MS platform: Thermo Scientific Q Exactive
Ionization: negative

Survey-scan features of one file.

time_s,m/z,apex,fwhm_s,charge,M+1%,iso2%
719,223.056,6.8e5,4,-,-,-
719,122.045,5.5e5,11,-,-,-
719,74.999,5.5e5,6,-,-,-
719,191.019,1.5e5,49,-,-,-
719,92.006,3.5e5,4,-,-,-
719,125.900,3.2e5,2,-,-,-
719,116.972,1.8e5,34,-,-,-
719,123.005,1.4e5,7,-,-,-
719,431.126,1.1e5,7,-,-,-
720,131.044,5.4e5,7,-,-,-
720,128.035,6.7e5,10,-,-,-
720,152.995,1.3e5,9,-,-,-
720,120.045,1.0e5,11,-,-,-
720,327.046,1.4e5,12,-,-,-
721,105.073,1.1e5,7,-,-,-
721,314.118,1.3e5,34,-,-,-
721,125.900,3.1e5,4,-,-,-
722,73.020,4.4e5,4,-,-,-
722,565.228,2.0e5,43,-,-,-
722,244.918,1.5e5,4,-,-,-
722,153.059,1.4e5,4,-,-,-
722,247.944,1.3e5,9,-,-,-
722,211.073,1.2e5,30,-,-,-
722,74.003,2.0e5,3,-,-,-
722,96.960,1.9e5,1,-,-,-
723,76.039,2.4e5,13,-,-,-
723,91.058,1.1e5,27,-,-,-
723,114.056,3.5e5,7,-,-,-
723,87.009,1.7e5,11,-,-,-
723,285.001,1.0e5,32,-,-,-
723,73.020,4.6e5,2,-,-,-
724,92.062,4.1e5,8,-,-,-
724,87.027,3.3e5,14,-,-,-
724,245.216,2.8e5,10,-,-,-
724,253.086,1.2e5,9,-,-,-
724,221.158,6.1e5,15,-,-,-
724,73.029,4.2e5,12,-,-,-
724,219.046,2.1e5,36,-,-,-
724,373.163,1.7e5,25,-,-,-
724,304.060,1.3e5,12,-,-,-
725,148.051,5.5e5,3,-,-,-
725,117.075,3.8e5,2,-,-,-
725,115.040,3.3e5,3,-,-,-
725,117.033,1.6e5,28,-,-,-
725,104.034,4.6e5,8,-,-,-
726,135.048,2.2e5,32,-,-,-
726,135.045,1.7e5,176,-,-,-
726,123.092,1.6e5,13,-,-,-
726,184.992,2.0e5,2,-,-,-
726,76.039,2.4e5,6,-,-,-
726,118.082,1.7e5,11,-,-,-
727,72.993,2.0e5,31,1,10,-
727,351.112,1.5e5,16,-,-,-
727,223.157,2.0e5,15,-,-,-
727,327.088,1.6e5,37,-,-,-
727,148.051,6.0e5,3,-,-,-
727,250.076,3.1e5,42,-,-,-
727,94.038,1.9e5,33,-,-,-
727,153.059,1.7e5,8,-,-,-
728,215.033,7.0e5,39,-,-,-
728,122.045,6.7e5,24,-,-,-
728,104.034,5.2e5,11,-,-,-
728,239.077,4.3e5,32,-,-,-
728,120.057,2.1e5,30,-,-,-
728,222.942,2.0e5,17,-,-,-
728,117.999,1.7e5,13,-,-,-
728,156.027,1.2e5,15,-,-,-
728,427.095,1.0e5,4,-,-,-
728,73.020,5.0e5,6,-,-,-
728,225.054,3.2e5,30,-,-,-
728,244.977,3.2e5,7,-,-,-
728,217.029,2.2e5,39,-,-,-
728,244.975,3.8e5,22,-,-,-
728,125.900,3.5e5,6,-,-,-
728,243.081,1.4e5,31,-,-,-
728,365.138,1.2e5,22,-,-,-
729,110.045,1.2e5,24,-,-,-
729,114.936,4.7e5,14,-,-,-
729,431.180,1.8e5,25,-,-,-
729,152.046,1.2e5,23,-,-,-
729,125.052,1.2e5,22,-,-,-
730,223.056,7.2e5,6,-,-,-
730,74.999,6.8e5,11,-,-,-
730,327.100,2.9e5,34,-,-,-
730,187.097,2.0e5,8,-,-,-
730,316.170,1.4e5,32,-,-,-
730,307.093,1.3e5,6,-,-,-
730,309.132,1.2e5,18,-,-,-
730,231.081,4.6e5,33,1,12,-
730,287.090,1.4e5,32,-,-,-
730,120.045,1.0e5,13,-,-,-
730,128.035,6.2e5,6,-,-,-
730,243.090,1.4e5,26,-,-,-
731,92.063,4.1e5,8,-,-,-
731,87.027,4.0e5,18,-,-,-
731,74.044,2.3e5,13,-,-,-
731,74.003,2.3e5,10,-,-,-
732,89.024,7.1e5,6,-,-,-
732,186.080,1.9e5,30,-,-,-
732,73.020,5.3e5,1,-,-,-
732,92.062,4.0e5,6,-,-,-
732,83.025,3.4e5,14,-,-,-
732,244.972,3.0e5,2,-,-,-
732,76.039,2.5e5,5,-,-,-
732,118.083,1.8e5,11,-,-,-
732,169.070,1.5e5,31,-,-,-
732,248.194,1.3e5,8,-,-,-
732,247.101,7.1e5,33,-,-,-
732,103.022,2.4e5,29,-,-,-
732,102.046,1.7e5,33,-,-,-
732,104.062,1.4e5,25,-,-,-
732,167.136,1.3e5,11,-,-,-
733,148.051,6.0e5,11,-,-,-
733,159.029,4.2e5,15,-,-,-
733,119.035,2.5e5,16,-,-,-
733,113.024,2.2e5,34,-,-,-
733,242.052,1.7e5,42,-,-,-
733,77.015,1.4e5,15,-,-,-
733,105.003,1.3e5,13,-,-,-
733,123.005,1.6e5,6,-,-,-
733,143.035,1.1e5,28,-,-,-
733,183.069,6.7e5,34,-,-,-
733,74.999,6.6e5,5,-,-,-
733,223.056,6.4e5,11,-,-,-
733,92.006,3.9e5,6,-,-,-
733,125.900,3.4e5,6,-,-,-
733,290.088,1.7e5,9,-,-,-
733,153.059,1.7e5,5,-,-,-
733,247.946,1.4e5,11,-,-,-
733,219.037,1.2e5,26,-,-,-
733,180.060,1.0e5,22,-,-,-
734,73.020,5.0e5,5,-,-,-
734,138.019,4.9e5,11,-,-,-
734,92.063,3.8e5,7,-,-,-
734,92.007,3.5e5,3,-,-,-
734,74.004,2.0e5,3,-,-,-
734,267.079,1.7e5,36,-,-,-
734,247.948,1.2e5,14,-,-,-
734,182.066,9.8e4,24,-,-,-
734,183.060,2.5e5,36,-,-,-
734,118.001,1.6e5,7,-,-,-
734,166.997,1.3e5,9,-,-,-
734,105.004,1.2e5,5,-,-,-
734,232.077,1.2e5,22,-,-,-
734,131.044,6.7e5,17,-,-,-
734,212.068,2.0e5,34,-,-,-
735,105.072,1.2e5,16,-,-,-
735,94.030,4.7e5,13,-,-,-
735,220.945,4.5e5,4,-,-,-
735,244.971,2.9e5,2,-,-,-
735,135.030,1.9e5,43,-,-,-
735,143.023,1.7e5,40,-,-,-
736,184.993,4.9e5,2,-,-,-
736,184.998,4.9e5,3,-,-,-
736,138.019,5.2e5,2,-,-,-
736,73.029,4.2e5,8,-,-,-
736,102.056,3.6e5,9,-,-,-
736,76.039,2.4e5,12,-,-,-
737,184.993,5.3e5,2,-,-,-
737,121.032,1.2e5,26,-,-,-
737,161.045,1.5e5,32,-,-,-
737,165.040,1.4e5,21,-,-,-
737,114.936,4.8e5,5,-,-,-
738,73.020,4.3e5,6,-,-,-
738,73.029,4.0e5,5,-,-,-
738,218.103,1.4e5,44,-,-,-
739,221.159,5.3e5,11,-,-,-
739,223.158,1.7e5,16,-,-,-
739,119.976,5.3e5,27,-,-,-
739,131.044,4.9e5,8,-,-,-
739,414.164,1.5e5,13,-,-,-
740,92.006,3.1e5,5,-,-,-
740,166.997,1.1e5,7,-,-,-
740,173.082,9.8e4,11,-,-,-
740,89.024,6.6e5,7,-,-,-
740,185.154,5.9e5,2,-,-,-
740,125.018,4.8e5,18,1,5,-
740,228.081,3.8e5,17,1,10,-
740,244.975,2.9e5,4,-,-,-
740,221.155,2.9e5,2,-,-,-
741,124.007,3.7e5,2,-,-,-
741,245.222,2.4e5,7,-,-,-
741,123.092,9.9e4,6,-,-,-
741,114.936,5.4e5,3,-,-,-
741,114.056,3.9e5,25,-,-,-
741,92.007,2.4e5,3,-,-,-
741,74.003,1.4e5,3,-,-,-
741,118.001,1.0e5,3,-,-,-
742,77.015,1.4e5,16,-,-,-
743,265.083,4.0e5,8,-,-,-
744,220.946,2.5e5,4,-,-,-
744,244.972,1.5e5,5,-,-,-
745,184.994,4.5e5,5,-,-,-
745,114.936,6.2e5,4,-,-,-
745,227.086,1.2e5,48,-,-,-
745,92.062,1.7e5,3,-,-,-
746,136.891,1.5e5,7,-,-,-
746,98.007,2.3e5,18,-,-,-
746,331.096,1.1e5,14,-,-,-
746,245.217,1.1e5,2,-,-,-
747,115.076,2.1e5,66,-,-,-
747,101.061,2.3e5,37,-,-,-
748,221.161,1.1e5,6,-,-,-
748,185.157,3.1e5,2,-,-,-
748,92.928,2.0e5,10,-,-,-
748,112.040,1.9e5,8,-,-,-
748,94.925,1.2e5,5,-,-,-
748,92.063,1.2e5,4,-,-,-
748,234.048,1.1e5,15,-,-,-
749,119.947,2.1e5,17,-,-,-
749,220.949,1.6e5,4,-,-,-
749,184.997,2.8e5,2,-,-,-
750,156.030,2.1e5,8,-,-,-
750,116.972,1.6e5,25,-,-,-
751,521.101,1.8e5,11,1,21,-
751,185.154,1.7e5,6,-,-,-
753,253.086,1.6e5,7,-,-,-
754,209.949,2.6e5,20,-,-,-
755,362.102,1.9e5,8,1,16,-
755,102.056,6.3e5,29,-,-,-
756,250.981,2.2e5,13,-,-,-
757,208.934,2.0e5,14,-,-,-
757,261.067,1.6e5,15,-,-,-
757,196.994,1.1e5,64,-,-,-
757,246.056,1.0e5,13,-,-,-
757,224.023,5.9e5,10,-,-,-
760,76.970,1.5e5,78,-,-,-
760,259.129,3.4e5,16,-,-,-
761,172.958,1.5e5,48,-,-,-
761,241.012,1.6e5,8,-,-,-
761,303.001,1.1e5,11,-,-,-
761,152.986,3.7e5,8,-,-,-
763,145.069,2.2e5,6,-,-,-
763,327.046,1.3e5,10,-,-,-
764,491.093,2.8e5,6,1,15,-
764,304.061,2.7e5,7,-,-,-
764,330.020,2.7e5,12,-,-,-
764,513.074,1.7e5,7,-,-,-
764,112.985,1.3e5,80,-,-,-
765,101.061,2.2e5,9,-,-,-
765,254.981,1.9e5,8,-,-,-
766,387.022,1.0e5,12,-,-,-
766,413.046,1.2e5,7,1,14,-
767,253.086,3.2e5,9,1,10,-
769,102.028,2.3e5,13,-,-,-
769,332.992,1.9e5,7,1,13,12
769,353.083,1.2e5,10,-,-,-
770,166.996,1.5e5,12,-,-,-
771,265.083,5.1e5,10,1,13,-
771,290.088,1.8e5,9,1,13,-
772,357.990,1.1e5,9,-,-,-
772,166.014,2.9e5,11,1,9,-
772,269.002,2.8e5,9,-,-,-
772,145.071,2.0e5,2,-,-,-
772,144.960,1.6e5,2,-,-,-
773,159.029,7.3e5,12,-,-,-
775,144.959,1.2e5,6,-,-,-
776,145.071,9.8e4,4,-,-,-
777,309.040,3.3e5,8,-,-,-
777,124.010,1.2e5,8,-,-,-
777,376.066,1.2e5,9,-,-,-
777,156.023,1.1e5,8,-,-,-
778,243.092,1.2e5,9,-,-,-
778,254.015,1.1e5,19,-,-,-
779,235.953,7.1e5,20,-,-,-
779,161.045,3.6e5,8,-,-,-
779,362.102,1.9e5,7,1,12,-
779,356.171,1.4e5,35,-,-,-
779,250.981,1.4e5,17,-,-,-
780,348.087,6.7e5,7,1,12,-
782,278.000,8.4e5,18,-,-,-
782,320.047,4.0e5,17,1,11,9
782,131.046,2.1e5,7,-,-,-
782,212.067,2.0e5,11,1,9,-
782,99.006,1.6e5,65,-,-,-
784,224.023,6.0e5,9,-,-,-
784,124.007,2.9e5,20,-,-,-
784,236.953,1.5e5,25,-,-,-
784,190.015,1.0e5,20,-,-,-
785,253.086,4.2e5,10,1,7,-
787,152.986,2.6e5,9,-,-,-
787,254.981,1.6e5,9,-,-,-
789,144.958,4.4e5,9,-,-,-
789,229.991,4.1e5,13,-,-,-
789,166.996,1.6e5,11,-,-,-
789,387.022,1.1e5,11,-,-,-
789,368.076,1.0e5,18,-,-,-
789,175.047,9.8e4,10,-,-,-
791,332.992,4.8e5,7,-,-,-
791,313.018,1.4e5,7,-,-,-
791,410.969,1.1e5,5,-,-,-
792,269.002,1.9e5,12,-,-,-
792,78.035,1.5e5,7,-,-,-
792,101.056,1.4e5,7,-,-,-
792,156.998,1.0e5,118,-,-,-
793,145.068,4.1e5,9,-,-,-
793,277.050,3.6e5,8,-,-,-
793,153.981,2.3e5,18,-,-,-
793,159.066,1.1e5,13,-,-,-
793,100.991,1.0e5,11,-,-,-
794,249.052,1.3e5,8,-,-,-
794,173.002,1.2e5,13,-,-,-
796,118.009,4.3e5,7,-,-,-
796,136.891,4.1e5,42,-,-,-
796,122.975,1.6e5,36,-,-,-
796,135.894,1.3e5,47,-,-,-
797,187.973,1.5e5,6,-,-,-
798,83.025,7.2e5,81,-,-,-
798,259.091,4.8e5,12,1,10,-
798,200.054,4.4e5,17,1,7,-
798,203.028,3.9e5,12,-,-,-
798,320.047,3.9e5,16,-,-,-
798,398.123,2.3e5,15,1,16,18
798,194.905,1.7e5,59,-,-,-
798,292.016,1.6e5,13,-,-,-
798,116.978,1.5e5,6,-,-,-
798,176.009,1.2e5,13,-,-,-
800,118.091,6.0e5,5,1,5,-
800,119.048,1.7e5,18,-,-,-
800,374.093,1.6e5,13,-,-,-
800,208.934,1.1e5,14,-,-,-
801,235.953,5.2e5,15,-,-,-
801,304.134,1.7e5,12,-,-,-
801,260.062,1.3e5,18,-,-,-
801,363.098,1.3e5,9,-,-,-
801,231.087,1.2e5,13,-,-,-
801,334.063,1.2e5,12,-,-,-
801,425.123,1.2e5,19,-,-,-
801,149.944,1.2e5,24,-,-,-
801,195.077,9.7e4,14,-,-,-
802,302.045,6.3e5,24,-,-,-
802,116.928,3.3e5,22,-,-,-
802,115.921,1.4e5,20,-,-,-
802,226.801,1.0e5,28,-,-,-
803,115.040,5.8e5,44,1,8,-
803,145.050,3.3e5,11,-,-,-
803,273.052,3.0e5,8,-,-,-
803,147.946,2.4e5,26,-,-,-
803,207.080,1.7e5,7,-,-,-
803,308.098,1.5e5,14,-,-,-
803,191.019,1.4e5,27,-,-,-
804,118.010,6.3e5,13,-,-,-
804,202.072,3.9e5,8,-,-,-
804,231.098,2.4e5,14,-,-,-
804,207.073,2.3e5,13,-,-,-
804,148.991,1.8e5,7,-,-,-
804,224.803,1.4e5,29,-,-,-
804,245.114,1.4e5,15,-,-,-
804,171.066,1.4e5,23,-,-,-
804,100.040,1.2e5,33,-,-,-
805,225.017,2.1e5,8,-,-,-
805,174.992,1.1e5,44,-,-,-
805,204.051,1.0e5,8,-,-,-
806,331.071,2.5e5,12,-,-,-
808,92.975,2.0e5,67,-,-,-
808,136.991,1.1e5,73,-,-,-
808,100.077,1.1e5,8,-,-,-
809,170.046,5.2e5,7,1,7,-
809,132.868,4.8e5,23,-,-,-
809,74.044,3.1e5,13,-,-,-
809,74.004,2.2e5,14,-,-,-
809,86.025,1.7e5,27,-,-,-
809,286.102,1.3e5,7,-,-,-
809,251.052,1.2e5,7,-,-,-
809,234.975,1.0e5,48,-,-,-
809,100.004,1.0e5,40,-,-,-
809,203.869,9.7e4,27,-,-,-
810,134.865,2.6e5,22,-,-,-
810,118.009,2.2e5,10,-,-,-
810,302.124,1.9e5,7,-,-,-
810,316.140,1.7e5,12,-,-,-
810,193.065,1.5e5,10,-,-,-
810,230.039,1.3e5,7,-,-,-
810,275.113,1.2e5,10,-,-,-
810,217.835,1.2e5,27,-,-,-
810,353.059,1.0e5,10,-,-,-
810,205.867,1.0e5,22,-,-,-
811,256.082,7.5e5,7,1,14,-
811,99.009,4.0e5,8,-,-,-
811,74.045,2.7e5,13,-,-,-
811,259.057,2.6e5,10,-,-,-
811,208.057,2.0e5,9,-,-,-
811,103.040,1.8e5,18,-,-,-
811,79.957,1.5e5,29,-,-,-
811,85.029,1.5e5,23,-,-,-
811,136.863,1.4e5,22,-,-,-
811,189.088,1.3e5,10,-,-,-
811,138.970,1.1e5,10,-,-,-
811,168.103,1.0e5,8,-,-,-
811,96.960,9.8e4,6,-,-,-
812,784.149,6.2e5,8,1,34,-
812,174.040,4.7e5,6,-,-,-
812,231.062,4.3e5,8,-,-,-
812,313.113,2.9e5,6,-,-,-
812,130.998,2.5e5,13,-,-,-
812,227.064,2.5e5,10,-,-,-
812,135.030,2.1e5,25,-,-,-
812,336.050,1.9e5,10,-,-,-
812,251.003,1.4e5,6,-,-,-
812,146.009,1.4e5,9,-,-,-
